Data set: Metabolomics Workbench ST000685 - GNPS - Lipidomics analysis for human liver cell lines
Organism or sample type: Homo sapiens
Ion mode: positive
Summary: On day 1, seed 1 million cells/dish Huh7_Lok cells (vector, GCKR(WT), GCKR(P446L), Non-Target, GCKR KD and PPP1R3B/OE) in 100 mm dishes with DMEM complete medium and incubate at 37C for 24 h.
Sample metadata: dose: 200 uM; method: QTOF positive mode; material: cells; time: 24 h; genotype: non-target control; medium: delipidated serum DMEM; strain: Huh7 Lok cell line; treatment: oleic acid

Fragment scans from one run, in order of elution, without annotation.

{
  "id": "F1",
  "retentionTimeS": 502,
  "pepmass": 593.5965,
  "peakList": [[281.2952, 1], [282.2792, 2], [299.3064, 1], [309.3270, 39], [310.3115, 61], [327.3380, 37], [337.3584, 1], [338.3427, 2], [355.3681, 1], [575.5869, 3], [591.6946, 2], [593.5986, 100]]
}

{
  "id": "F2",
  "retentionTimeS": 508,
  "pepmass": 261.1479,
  "peakList": [[54.9867, 11], [55.0544, 5], [71.9534, 4], [98.9773, 100], [99.9781, 27], [139.9987, 27], [140.0105, 8], [141.0036, 36], [156.9868, 4], [159.0344, 10], [160.0066, 43], [160.0328, 33], [261.1502, 40]]
}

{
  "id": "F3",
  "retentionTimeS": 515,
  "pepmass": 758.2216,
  "peakList": [[147.0644, 1], [149.0436, 1], [184.0722, 2], [207.0310, 1], [221.0830, 4], [225.0410, 1], [266.9974, 1], [281.0498, 17], [295.1029, 1], [299.0605, 4], [326.9652, 1], [341.0168, 9], [355.0688, 6], [359.0286, 2], [415.0351, 6], [429.0885, 9], [475.0037, 1], [503.1064, 14], [741.1901, 1], [758.2219, 100]]
}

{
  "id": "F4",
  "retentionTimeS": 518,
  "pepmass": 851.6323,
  "peakList": [[225.1093, 1], [569.3746, 1], [649.5135, 1], [668.6280, 5], [761.5029, 1], [791.4744, 1], [791.5494, 2], [792.6251, 13], [848.9127, 1], [848.9950, 1], [851.6378, 100]]
}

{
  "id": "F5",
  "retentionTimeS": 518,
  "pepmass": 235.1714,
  "peakList": [[57.0732, 11], [101.0584, 2], [114.9907, 2], [119.0831, 1], [123.0435, 1], [123.1187, 1], [179.1062, 38], [218.1097, 5], [235.1686, 100]]
}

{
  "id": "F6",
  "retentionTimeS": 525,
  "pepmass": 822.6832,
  "peakList": [[184.0730, 3], [259.1566, 1], [264.2719, 2], [292.3004, 4], [310.3073, 1], [491.3738, 1], [497.3896, 2], [521.4139, 3], [522.4215, 3], [523.3998, 33], [525.4113, 1], [547.4645, 1], [549.4167, 5], [603.5331, 11], [603.5671, 2], [604.5342, 3], [605.5374, 2], [642.6583, 4], [659.5797, 1], [660.6656, 1], [681.5814, 1], [762.4155, 1], [762.4388, 1], [763.5239, 4], [773.6282, 5], [822.6887, 100]]
}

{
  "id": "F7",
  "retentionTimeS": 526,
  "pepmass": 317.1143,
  "peakList": [[98.9744, 16], [131.0843, 2], [147.1152, 4], [196.9150, 2], [198.9253, 16], [214.9592, 4], [219.2078, 5], [256.9634, 100], [256.9799, 13], [257.0143, 16], [257.2632, 4], [274.9749, 33], [298.8903, 13], [299.1611, 19], [299.2667, 6], [317.1166, 85]]
}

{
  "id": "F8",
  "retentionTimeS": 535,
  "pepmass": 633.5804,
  "peakList": [[252.2678, 9], [253.2715, 9], [264.2676, 100], [265.2711, 75], [282.2791, 17], [283.2820, 10], [354.4066, 5], [355.4131, 5], [603.6336, 7], [615.6263, 34], [631.5862, 5]]
}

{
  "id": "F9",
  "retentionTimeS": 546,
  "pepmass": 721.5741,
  "peakList": [[347.2945, 1], [397.2740, 10], [451.2191, 4], [580.5378, 2], [686.6249, 1], [719.1349, 1], [721.5791, 100]]
}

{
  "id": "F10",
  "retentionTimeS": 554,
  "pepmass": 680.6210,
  "peakList": [[678.4335, 4], [680.6205, 100]]
}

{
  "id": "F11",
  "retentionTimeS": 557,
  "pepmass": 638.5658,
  "peakList": [[74.0976, 19], [102.1262, 28], [268.3008, 8], [269.3022, 8], [281.2826, 15], [283.2623, 26], [309.3270, 6], [311.2941, 76], [339.2880, 54], [553.6030, 7], [565.5665, 11], [565.6101, 10], [590.6589, 10], [593.6038, 17], [603.5147, 8], [603.5402, 60], [603.5654, 8], [608.6694, 78], [620.6288, 46], [621.5376, 20], [621.6062, 17], [621.6256, 26], [638.5626, 100]]
}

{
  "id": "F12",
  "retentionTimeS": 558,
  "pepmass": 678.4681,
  "peakList": [[264.2677, 11], [282.2796, 4], [292.3036, 3], [360.3507, 3], [361.3553, 10], [362.3577, 10], [363.3618, 4], [580.5405, 3], [618.6141, 1], [641.6033, 2], [641.6299, 11], [642.6326, 7], [643.6367, 100], [660.6172, 1], [660.6646, 37], [661.4464, 5], [661.6025, 2], [661.6569, 7]]
}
